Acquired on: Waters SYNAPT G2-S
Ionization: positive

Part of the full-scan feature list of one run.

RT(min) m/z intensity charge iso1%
11.83 600.308 3.7e2 - -
11.83 605.296 3.4e2 3 158
11.83 161.107 3.2e2 - -
11.83 649.661 3.1e2 - -
11.83 591.320 2.7e2 - -
11.83 165.138 2.3e2 - -
11.83 264.845 2.2e2 - -
11.89 354.284 6.7e2 - -
11.89 590.957 5.8e2 - -
11.89 556.643 4.4e2 3 144
11.89 579.351 4.3e2 - -
11.89 554.992 4.0e2 - -
11.89 188.118 3.8e2 - -
11.89 830.414 3.5e2 - -
11.89 566.328 3.3e2 - -
11.89 546.822 3.3e2 - -
11.89 610.954 3.3e2 - -
11.89 818.763 2.9e2 - -
11.89 269.137 2.7e2 - -
11.89 177.139 2.4e2 - -
11.89 549.669 2.3e2 - -
11.89 596.277 2.2e2 - -
11.89 816.387 2.0e2 - -
11.89 181.135 1.9e2 - -
11.97 705.131 1.4e3 - -
11.97 706.129 1.1e3 - -
11.97 633.110 1.1e3 - -
11.97 707.129 9.3e2 - -
11.97 162.103 7.9e2 - -
11.97 669.964 6.4e2 - -
11.97 786.391 4.2e2 2 101
11.97 808.402 4.1e2 2 83
11.97 551.320 3.6e2 3 126
11.97 667.485 3.2e2 - -
11.97 757.433 3.1e2 2 82
11.97 347.130 2.5e2 - -
11.97 771.458 2.3e2 - -
11.97 220.145 1.7e2 - -
12.03 749.445 6.1e2 2 49
12.03 778.402 3.9e2 - -
